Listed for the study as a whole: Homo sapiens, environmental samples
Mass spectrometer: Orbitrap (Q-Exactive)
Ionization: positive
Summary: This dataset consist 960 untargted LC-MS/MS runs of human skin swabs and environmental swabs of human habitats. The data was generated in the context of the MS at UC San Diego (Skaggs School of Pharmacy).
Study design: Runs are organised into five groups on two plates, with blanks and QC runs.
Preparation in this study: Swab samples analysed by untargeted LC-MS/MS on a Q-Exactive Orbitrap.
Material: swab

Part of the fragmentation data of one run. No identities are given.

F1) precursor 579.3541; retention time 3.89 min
peaks <- data.frame(m_z = c(579.3535, 561.3417, 521.3088, 463.2670, 437.2489, 227.1275, 191.0702, 189.1144, 184.0732, 167.0706, 137.0595, 135.0819, 125.0963, 123.0803, 109.1017, 109.0652, 107.0858, 99.0444, 95.0868, 95.0497, 93.0703, 89.0603),
  i = c(1000, 44, 55, 76, 41, 68, 47, 41, 53, 74, 55, 44, 97, 58, 46, 50, 63, 57, 40, 53, 47, 81))

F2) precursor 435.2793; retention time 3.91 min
peaks <- data.frame(m_z = c(435.2788, 377.2312, 209.0809, 201.1151, 183.1016, 181.0857, 181.0497, 177.0545, 167.0702, 153.0910, 149.0598, 135.0807, 133.1012, 125.0978, 125.0601, 123.0822, 121.0652, 109.0652, 107.0859, 99.0445, 95.0860, 93.0705),
  i = c(1000, 84, 71, 57, 49, 41, 64, 63, 66, 54, 53, 38, 41, 62, 39, 38, 45, 48, 59, 68, 52, 41))

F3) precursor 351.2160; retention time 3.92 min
peaks <- data.frame(m_z = c(351.2206, 315.1884, 227.1276, 209.1205, 189.1146, 163.1116, 151.1137, 149.0960, 145.0860, 135.0822, 125.0978, 123.0806, 121.1013, 119.0872, 111.0808, 109.0652, 107.0860, 99.0445, 95.0870, 93.0704, 89.0603, 81.0706),
  i = c(1000, 145, 129, 116, 115, 125, 115, 125, 189, 131, 263, 172, 140, 164, 126, 193, 195, 189, 201, 167, 134, 139))

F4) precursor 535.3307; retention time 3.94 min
peaks <- data.frame(m_z = c(535.3284, 517.3193, 477.2869, 419.2429, 387.2015, 335.1833, 309.1667, 227.1276, 213.1115, 189.1138, 137.0598, 133.1013, 125.0962, 123.0806, 121.1014, 109.0653, 107.0859, 97.1017, 97.0651, 95.0860, 95.0496, 93.0704),
  i = c(1000, 46, 50, 66, 64, 34, 53, 91, 40, 36, 78, 33, 86, 44, 33, 39, 49, 40, 38, 45, 35, 35))

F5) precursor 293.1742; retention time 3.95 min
peaks <- data.frame(m_z = c(293.1779, 275.2050, 159.1168, 149.0961, 147.1169, 135.0805, 133.1013, 131.0857, 127.1120, 125.0599, 123.0807, 121.1014, 119.0858, 109.1015, 109.0663, 107.0859, 105.0715, 99.0809, 99.0445, 95.0860, 93.0704, 81.0705),
  i = c(1000, 336, 290, 382, 384, 262, 365, 267, 281, 322, 487, 319, 316, 322, 308, 529, 330, 615, 513, 438, 375, 350))

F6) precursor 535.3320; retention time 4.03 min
peaks <- data.frame(m_z = c(535.3289, 517.3209, 477.2847, 401.2178, 393.2285, 335.1825, 309.1674, 227.1275, 213.1116, 184.0733, 149.0959, 137.0597, 125.0963, 123.0808, 111.0808, 109.1015, 109.0650, 107.0859, 99.0445, 95.0861, 93.0704, 81.0705),
  i = c(1000, 46, 46, 91, 43, 64, 48, 55, 44, 68, 49, 79, 111, 63, 43, 41, 43, 70, 51, 52, 45, 43))

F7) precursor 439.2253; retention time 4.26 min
peaks <- data.frame(m_z = c(439.2279, 267.1198, 251.1299, 227.1314, 211.0944, 163.1118, 149.0960, 133.0863, 125.0964, 123.0805, 121.1013, 119.0858, 109.1016, 109.0651, 107.0871, 99.0456, 95.0870, 95.0497, 93.0714, 89.0603, 83.0860, 81.0704),
  i = c(1000, 67, 80, 77, 97, 93, 79, 84, 99, 73, 72, 65, 98, 79, 111, 74, 142, 81, 84, 103, 75, 81))

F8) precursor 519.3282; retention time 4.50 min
peaks <- data.frame(m_z = c(184.0733, 165.0907, 163.1115, 149.0960, 135.0804, 133.1012, 133.0861, 125.0963, 123.0806, 121.1012, 111.0807, 109.1015, 109.0651, 107.0859, 99.0445, 97.1017, 95.0859, 95.0497, 93.0704, 89.0602, 83.0861, 81.0704),
  i = c(508, 457, 420, 554, 516, 408, 520, 1000, 500, 471, 428, 556, 427, 962, 638, 431, 640, 498, 751, 636, 437, 614))

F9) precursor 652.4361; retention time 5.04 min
peaks <- data.frame(m_z = c(652.4321, 339.1100, 338.1076, 337.1043),
  i = c(354, 182, 1000, 928))

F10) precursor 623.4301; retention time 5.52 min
peaks <- data.frame(m_z = c(623.4316, 606.4230, 605.4196, 435.3256, 417.3150, 229.1587, 215.1431, 184.0732, 155.1429, 147.1167, 145.1010, 137.1324, 133.1011, 121.1013, 119.0857, 109.1015, 107.0858, 105.0702, 95.0859, 93.0703, 83.0861, 81.0704),
  i = c(1000, 135, 265, 210, 143, 141, 126, 163, 116, 123, 107, 129, 150, 151, 184, 202, 240, 166, 261, 110, 125, 159))

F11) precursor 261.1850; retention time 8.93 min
peaks <- data.frame(m_z = c(261.1846, 255.9212, 237.9090, 213.8929, 205.1247, 149.0243, 95.0503, 92.1150, 84.9607),
  i = c(1000, 55, 333, 37, 134, 59, 49, 31, 79))
